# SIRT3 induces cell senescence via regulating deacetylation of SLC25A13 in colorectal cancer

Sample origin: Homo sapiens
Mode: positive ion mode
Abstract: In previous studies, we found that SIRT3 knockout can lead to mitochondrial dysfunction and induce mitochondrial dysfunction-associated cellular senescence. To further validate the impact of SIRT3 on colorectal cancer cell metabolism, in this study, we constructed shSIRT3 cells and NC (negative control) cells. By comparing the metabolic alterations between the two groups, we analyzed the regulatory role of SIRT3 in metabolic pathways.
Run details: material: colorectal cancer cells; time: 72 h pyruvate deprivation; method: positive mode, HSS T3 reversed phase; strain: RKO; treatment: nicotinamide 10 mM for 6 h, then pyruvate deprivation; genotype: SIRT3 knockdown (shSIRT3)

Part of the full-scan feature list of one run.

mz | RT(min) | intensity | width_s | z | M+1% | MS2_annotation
437.1908 | 11.67 | 5.6e7 | 5 | 1 | 25 |
460.2667 | 11.67 | 3.9e7 | 5 | 1 | 29 |
453.1646 | 11.67 | 1.8e7 | 4 | 1 | 25 |
851.3923 | 11.67 | 6.5e6 | 4 | 1 | 58 |
542.3210 | 11.68 | 6.9e6 | 6 | 1 | 35 | LPC 20:5, C28H48NO7P [M+H]+
147.0909 | 11.70 | 1.6e7 | 6 | - | - | C9H11N2+
83.0606 | 11.71 | 3.8e7 | 51 | - | - |
215.1565 | 11.71 | 3.3e7 | 4 | 1 | 12 |
231.1513 | 11.71 | 1.3e7 | 5 | 1 | 13 | C11H23N2OS+
518.3215 | 11.75 | 1.8e7 | 10 | 1 | 29 | LPC 18:3, C26H48NO7P [M+H]+
452.2747 | 11.77 | 4.0e7 | 5 | 1 | 23 | LPE 16:1, C21H42NO7P [M+H]+
510.3528 | 11.80 | 7.4e6 | 33 | - | - |
147.0909 | 11.84 | 2.0e7 | 9 | - | - | C9H11N2+
494.3217 | 11.87 | 2.4e8 | 7 | 1 | 27 |
516.3033 | 11.87 | 2.4e7 | 6 | 1 | 26 |
478.2903 | 11.89 | 2.5e7 | 5 | 1 | 27 |
503.2933 | 11.89 | 1.6e7 | 5 | - | - |
300.2701 | 11.89 | 7.0e6 | 6 | 1 | 17 |
480.3423 | 11.89 | 6.2e6 | 17 | 1 | 29 | C24H51NO6P+
243.2543 | 11.90 | 8.1e6 | 5 | 2 | 28 |
526.2901 | 11.92 | 4.2e7 | 4 | 1 | 31 | LPE 22:6, C27H44NO7P [M+H]+
124.0865 | 11.92 | 6.7e6 | 4 | - | - |
502.2903 | 11.99 | 6.1e7 | 5 | 1 | 28 |
520.3372 | 11.99 | 5.5e7 | 6 | 1 | 28 | LPC 18:2, C26H50NO7P [M+H]+
407.3833 | 11.99 | 8.4e6 | 4 | 1 | 23 |
478.2903 | 12.00 | 3.6e7 | 5 | 1 | 28 |
568.3367 | 12.00 | 1.9e7 | 6 | 1 | 34 | LPC 22:6, C30H50NO7P [M+H]+
568.4539 | 12.02 | 1.7e7 | 3 | 1 | 37 |
528.3058 | 12.02 | 1.0e7 | 5 | 1 | 31 | LPE 22:5, C27H46NO7P [M+H]+
482.3217 | 12.06 | 4.2e7 | 12 | - | - |
174.1269 | 12.06 | 1.8e7 | 3 | 1 | 13 | 2,2,4-Trimethyl-1,2-dihydroquinoline, C12H15N [M+H]+
147.0909 | 12.08 | 3.1e7 | 14 | - | - | C9H11N2+
544.3369 | 12.09 | 3.0e7 | 8 | 1 | 33 | LPC 20:4, C28H50NO7P [M+H]+
111.0200 | 12.11 | 7.8e6 | 3 | - | - |
483.3250 | 12.12 | 1.1e7 | 12 | - | - |
280.2618 | 12.15 | 2.5e7 | 5 | 1 | 21 |
504.3052 | 12.15 | 1.1e7 | 5 | 1 | 30 |
520.3372 | 12.16 | 9.9e7 | 7 | 1 | 29 | LPC 18:2, C26H50NO7P [M+H]+
110.0198 | 12.16 | 2.7e7 | 11 | - | - |
111.0200 | 12.16 | 1.5e7 | 5 | - | - |
508.3371 | 12.16 | 1.2e7 | 8 | 1 | 27 |
466.2902 | 12.16 | 9.8e6 | 5 | 1 | 24 | C22H45NO7P+
272.1992 | 12.16 | 8.4e6 | 3 | - | - | C18H26NO+
702.5036 | 12.18 | 6.9e6 | 37 | 1 | 51 | PC 30:2, C38H72NO8P [M+H]+
760.5808 | 12.19 | 1.8e8 | 17 | 1 | 46 | PC 34:1, C42H82NO8P [M+H]+
732.5495 | 12.19 | 9.5e7 | 18 | 1 | 45 |
147.0909 | 12.19 | 8.1e7 | 7 | - | - | C9H11N2+
786.5960 | 12.19 | 8.1e7 | 18 | 1 | 50 | PC 36:2, C44H84NO8P [M+H]+
200.1998 | 12.19 | 2.7e7 | 4 | 1 | 15 |
703.5705 | 12.19 | 2.2e7 | 15 | 1 | 42 |
454.2902 | 12.19 | 1.6e7 | 5 | 1 | 24 | LPE 16:0, C21H44NO7P [M+H]+
718.5699 | 12.19 | 1.4e7 | 17 | 1 | 46 | PC O-32:1, C40H80NO7P [M+H]+
84.0810 | 12.19 | 1.1e7 | 7 | - | - |
701.5548 | 12.19 | 1.1e7 | 16 | 1 | 36 | SM 34:2;O2, C39H77N2O6P [M+H]+
718.5335 | 12.19 | 1.1e7 | 17 | 1 | 43 |
675.5394 | 12.19 | 7.3e6 | 15 | 1 | 48 | SM 32:1;O2, C37H75N2O6P [M+H]+
84.5084 | 12.19 | 7.0e6 | 16 | - | - |
784.5792 | 12.19 | 6.6e6 | 23 | 1 | 43 |
369.3495 | 12.21 | 5.4e7 | 21 | 1 | 30 |
730.5338 | 12.21 | 4.8e7 | 19 | 1 | 46 | PC 32:2, C40H76NO8P [M+H]+
758.5647 | 12.21 | 4.5e7 | 18 | 1 | 48 | PC 34:2, C42H80NO8P [M+H]+
704.5184 | 12.21 | 3.4e7 | 45 | 1 | 43 | PC 30:1, C38H74NO8P [M+H]+
706.5336 | 12.21 | 1.7e7 | 18 | 1 | 41 |
744.5488 | 12.21 | 1.5e7 | 16 | 1 | 44 |
756.5489 | 12.21 | 1.4e7 | 34 | 1 | 49 | PC 34:3, C42H78NO8P [M+H]+
343.2839 | 12.21 | 1.4e7 | 14 | 2 | 46 |
744.5852 | 12.21 | 8.4e6 | 19 | 1 | 46 |
724.5229 | 12.21 | 7.3e6 | 16 | 1 | 46 | C41H75NO7P+
342.2759 | 12.21 | 6.2e6 | 15 | 2 | 45 |
504.3057 | 12.26 | 1.2e7 | 5 | 1 | 31 |
148.0861 | 12.28 | 9.7e6 | 10 | 1 | 10 |
147.0909 | 12.31 | 8.9e7 | 12 | - | - | C9H11N2+
282.2775 | 12.35 | 1.4e7 | 9 | 1 | 19 |
214.2153 | 12.35 | 8.8e6 | 3 | 1 | 15 |
454.2902 | 12.38 | 1.9e7 | 8 | 1 | 25 | LPE 16:0, C21H44NO7P [M+H]+
298.2723 | 12.41 | 1.8e7 | 5 | 1 | 21 | C18H36NO2+
480.3059 | 12.42 | 3.1e7 | 8 | 1 | 27 | LPE 18:1, C23H46NO7P [M+H]+
399.2483 | 12.42 | 1.2e7 | 4 | 1 | 20 | C18H39O7P [M+H]+
147.0909 | 12.48 | 8.2e7 | 17 | - | - | C9H11N2+
279.1575 | 12.50 | 8.5e7 | 4 | 1 | 17 |
149.0226 | 12.50 | 7.3e7 | 4 | 1 | 8 |
344.2598 | 12.50 | 1.5e7 | 30 | 1 | 20 | C19H38NO2S+
190.0489 | 12.50 | 8.9e6 | 4 | - | - |
108.0806 | 12.50 | 7.7e6 | 4 | - | - |
205.0849 | 12.50 | 6.6e6 | 4 | 1 | 11 |
294.1505 | 12.51 | 7.5e6 | 4 | - | - |
496.3371 | 12.54 | 1.4e7 | 12 | 1 | 28 | LPC 16:0, C24H50NO7P [M+H]+
782.5625 | 12.56 | 3.7e7 | 5 | 1 | 47 | C42H82NNaO8P+
754.5315 | 12.56 | 2.0e7 | 5 | 1 | 48 |
808.5781 | 12.56 | 1.8e7 | 5 | 1 | 53 |
780.5473 | 12.56 | 1.2e7 | 6 | 1 | 50 | C42H80NNaO8P+
752.5158 | 12.56 | 1.0e7 | 5 | 1 | 45 |
726.5006 | 12.56 | 7.5e6 | 5 | 1 | 43 | C38H74NNaO8P+
226.1578 | 12.59 | 1.9e8 | 4 | 1 | 17 | C16H20N+
108.0806 | 12.63 | 8.6e6 | 14 | - | - | C7H10N+
136.1114 | 12.63 | 7.4e6 | 39 | - | - | C9H14N+
228.2310 | 12.68 | 8.6e6 | 5 | 1 | 13 | C14H29NO [M+H]+
154.9894 | 12.68 | 6.3e6 | 4 | 1 | 4 |
110.0199 | 12.69 | 4.7e7 | 6 | - | - |
105.0422 | 12.69 | 1.4e7 | 6 | 1 | 4 |
